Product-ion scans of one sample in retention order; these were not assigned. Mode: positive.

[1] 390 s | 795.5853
579.5336	999
778.5580	217
795.5821	195

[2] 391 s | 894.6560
836.6100	999
894.6569	459
831.5007	364
831.4724	236
579.5266	215
834.4919	107
836.6434	64
741.6049	61
834.4330	43
773.4671	41

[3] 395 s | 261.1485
98.9756	999
140.0018	451
201.0177	433
201.0597	379
141.0077	362
99.9787	324
159.0390	304
160.0019	193
215.1354	168
59.0616	147
140.9956	91
160.0409	80

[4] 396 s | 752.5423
579.5338	999
717.3042	144
580.5427	139
580.5204	62
362.2885	34
671.2136	31
671.2356	31

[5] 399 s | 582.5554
582.5505	999
303.1473	76
491.3798	75
491.3538	70
302.1470	55
473.3459	53
547.4455	51
565.4703	46
547.4191	45
565.4357	40
283.2626	37
523.4036	33
239.0991	30
523.3842	28
501.4427	27
304.1468	25
301.1414	25
565.5073	23
59.0684	21
59.0621	20
303.1352	17
519.4700	17
253.1125	15
565.2656	12
565.5315	12
547.5109	11

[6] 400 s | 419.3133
149.0223	999
127.1463	351
293.1735	194
314.9283	134
301.1353	98
71.0848	90
71.0880	80
167.0312	73
128.9552	64
275.1789	63
85.0978	46
301.1456	33
271.1143	31
266.9127	31

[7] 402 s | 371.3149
268.9753	999
166.9500	551
59.0623	488
129.0524	444
268.9863	375
326.0063	250
355.0655	232
266.9990	202
147.0665	187
88.1144	140
285.1548	104
249.1796	97
202.9588	88
311.1636	82
111.0474	70
164.9581	66
198.1408	65
354.3813	58
266.9782	50
259.1721	50
101.0616	31
250.9685	24

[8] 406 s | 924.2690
924.2686	999
371.1010	159
355.0690	153
429.0880	121
889.2255	112
445.1198	105
341.0169	42
281.0501	30
503.1095	20
519.1425	18
651.1464	15
266.9978	15
223.0653	12
297.0842	10
593.1530	7
667.1844	7
415.0346	6
221.0867	5
577.1213	5

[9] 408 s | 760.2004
760.2032	999
371.1025	431
355.0684	276
429.0872	109
281.0515	97
223.0631	54
297.0817	45
445.1182	43
267.0023	37
341.0172	26
207.0326	25
447.0867	18
521.1306	9

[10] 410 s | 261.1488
98.9749	999
160.0018	346
99.9797	329
158.9989	276
139.9995	270
141.0062	195
141.0420	195
159.0302	184
226.1470	137
200.0245	116
159.0412	115
160.0337	104
201.0588	78
244.1640	43
59.0596	42
54.9944	34

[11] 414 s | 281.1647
151.0276	999
150.0256	744
149.0232	501
281.1648	240
207.0921	200
206.0897	71
121.0270	33
205.0873	31

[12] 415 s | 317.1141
317.1147	999
256.9625	107
210.9945	17
280.9215	16
98.9727	16
128.9497	14
121.1024	10
196.9469	10
59.0643	5

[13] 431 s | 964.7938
574.5148	999
964.7916	624
413.2629	176

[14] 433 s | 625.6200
625.6247	999
534.5213	706
264.2638	249
74.0979	238
552.5244	227
552.5424	139
88.1151	51
282.2727	31
252.2658	30

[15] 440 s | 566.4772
465.3930	999
566.4732	708
549.4505	500
195.1001	303
505.4536	86
213.1092	65
57.0722	47
447.3910	47
419.3810	39
167.1043	33
447.3685	28
449.4047	27
135.0883	23
531.4946	23
121.1022	21

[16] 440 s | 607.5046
607.5031	999
59.0626	64
495.2786	23
191.1032	17

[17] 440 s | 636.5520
636.5476	999
309.2744	903
283.2680	864
88.1136	555
601.5098	328
341.0874	185
281.2470	168

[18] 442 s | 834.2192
834.2198	999
371.1014	230
355.0703	179
445.1189	109
429.0906	68
341.0172	57
281.0513	46
223.0637	24
297.0800	22
266.9978	22
774.4637	16
519.1484	16
731.4404	15
831.5668	12
447.0945	11
207.0271	8
784.6013	7
580.5149	5

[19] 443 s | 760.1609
579.5396	999
445.2031	563
603.8870	437
355.0573	335
671.3230	230

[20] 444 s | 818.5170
758.4998	999
818.5234	409
715.4532	154
776.5151	31
445.1972	28
445.2154	22

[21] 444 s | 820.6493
762.6000	999
820.6536	242
184.0729	100

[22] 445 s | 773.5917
762.5993	999
773.5981	197
184.0733	131
725.5052	126
763.5977	55
579.5328	41
601.5271	34
492.3463	20

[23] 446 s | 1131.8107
1131.8181	999
784.5820	147
762.5993	139
763.6198	115
743.5444	97
785.5790	40
762.6210	40
742.5322	39
786.5941	38
184.0706	38
742.5665	34
785.6321	29
758.5436	23
762.5740	15
1128.2147	14
454.1912	13
763.5807	11
763.6581	6
762.5235	6

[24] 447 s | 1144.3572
784.5818	999
1144.3501	920
762.6047	881
725.5130	73
184.0725	37
785.5893	35
763.6162	31
786.6078	25
764.5222	24
763.6553	22
763.5950	21
601.5325	20

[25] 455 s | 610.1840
610.1846	999
355.0702	371
281.0505	134
266.9937	78
415.0459	72
400.9739	58
355.0956	43
221.0955	37
577.1107	35
221.0807	24
149.0402	24
147.0643	20
267.0168	11
250.9609	10

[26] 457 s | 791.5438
791.5485	999
129.1022	303
685.4384	251
87.0565	54
750.3785	12
731.4302	12
663.4371	11
479.1858	9
761.5254	9
685.4897	8
663.4644	8

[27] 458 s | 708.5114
708.5108	999
663.4532	646
607.3909	306
551.3276	205
495.2644	143
439.2043	27

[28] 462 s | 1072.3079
1072.3086	999
371.1082	124
355.0696	120
1037.2701	117
445.1259	81
429.0852	74
664.4563	58
341.0150	30
281.0548	28
681.4833	21
680.4637	20
663.4673	16
297.0843	15
503.0927	15
503.1210	13
663.4318	12
681.5036	11
519.1409	10
221.0826	9
415.0417	9
785.5694	9
223.0667	8
665.4467	7
815.2405	7
784.5847	7
1042.2013	6
663.4948	6
682.4962	5

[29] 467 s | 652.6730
652.6717	999
88.1141	219
301.1353	23

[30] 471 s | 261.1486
159.0383	999
220.0548	881
99.9774	594
98.9817	591
141.0020	470
98.9752	394
139.9974	234
121.0642	218

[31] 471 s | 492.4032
102.1276	999
492.4060	714
391.2930	93
475.2834	77
475.1927	51
410.4444	48
149.0329	22

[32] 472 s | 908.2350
908.2406	999
355.0727	184
371.1012	181
445.1142	143
429.0798	51
341.0138	49
281.0526	49
519.1240	35
297.0806	30
223.0616	23
848.4944	19
503.1075	15
207.0377	9

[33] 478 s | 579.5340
301.1408	999
579.5321	885

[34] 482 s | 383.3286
383.3312	999
301.1418	857

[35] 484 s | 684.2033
684.2026	999
429.0887	255
341.0165	150
355.0698	105
221.0836	42
281.0515	26
207.0312	21
266.9986	16
400.9825	14
147.0648	10
295.1017	10
489.0586	8
682.0247	7
474.9973	6
445.1196	6

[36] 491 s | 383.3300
383.3274	999
301.1368	726
163.1421	19

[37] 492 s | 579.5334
301.1410	999
579.5332	714

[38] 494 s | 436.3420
436.3369	999
391.2838	733
149.0220	454
419.3075	130
167.0417	104
113.1280	72
167.0312	38
279.1632	35
395.0872	34
377.1418	33
57.0716	32
261.0508	21

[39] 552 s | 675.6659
640.6264	999
360.3513	192
675.6642	133
658.6363	30

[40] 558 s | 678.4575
643.6370	999
642.6401	275
641.6306	83
361.3598	80
362.3595	57
661.6586	40
580.5402	33
363.3602	27
360.3517	21

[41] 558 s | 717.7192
59.0625	999
640.6290	823
184.0730	470
60.0825	164
699.5748	102
60.0651	82

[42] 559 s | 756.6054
756.6027	999
696.5867	243
337.2401	157
397.2892	18
416.3106	10
754.2282	7
696.4835	7

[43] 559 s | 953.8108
640.6288	999
279.1577	299
675.6724	287
846.5628	101
360.3562	93
675.6413	90
205.0932	61
149.0236	55
205.0854	54
876.5803	36
640.6809	31
296.1790	28

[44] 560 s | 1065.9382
391.2785	999
640.6252	505
1065.9392	462
675.6664	371
149.0243	62
360.3471	54
640.6682	43
279.1648	38
675.6413	29

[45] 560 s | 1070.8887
1070.8889	999
680.6140	767
413.2660	669
663.4706	41

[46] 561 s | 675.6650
640.6285	999
360.3526	149
675.6655	124
658.6387	28

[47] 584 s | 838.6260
838.6219	999
761.5052	295
791.5508	213
773.5397	195
521.2609	42
551.5017	24
803.5896	24
821.5971	18
509.2148	17
802.4329	14
745.5027	14
778.5656	12
722.4783	11
773.5872	11
268.9746	10
821.5561	10
778.3962	9
778.4750	9
549.2850	8
802.3981	7
784.7786	7
731.5909	7

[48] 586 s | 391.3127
149.0233	999
167.0338	145
279.1575	108
113.1324	35
71.0870	30
261.1483	26

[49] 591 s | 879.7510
879.7525	999
371.1017	240
355.0690	215
819.4433	182
445.1183	89
372.0994	87
356.0699	87
357.0697	83
373.0988	80
429.0856	79
446.1231	71
281.0487	68
430.0897	57
341.0216	49
447.1159	48
266.9954	46
223.0659	44
282.0483	43
297.0800	39
431.0872	35
342.0201	35
737.4265	27
521.1264	25
579.5272	24
283.0508	21
721.4810	20
504.0880	18
374.0922	17

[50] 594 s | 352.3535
352.3565	999
74.0979	851
279.0908	20

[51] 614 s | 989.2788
989.2751	999
371.1011	279
355.0695	236
429.0868	158
445.1237	147
341.0171	82
888.2025	69
888.2444	66
281.0493	55
297.0822	49
415.0319	43
267.0026	41
503.1024	41
929.3926	32
907.2360	31
221.0876	27
281.0633	24
519.1320	24
904.2194	23
689.6409	20
907.1953	19
223.0645	19
889.2264	19
887.2284	19
928.9673	18
929.1516	16
929.2733	16
904.1370	16

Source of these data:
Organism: Mus musculus
Sample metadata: strain: C57BL/6; material: lipid standards; run type: standard
Project: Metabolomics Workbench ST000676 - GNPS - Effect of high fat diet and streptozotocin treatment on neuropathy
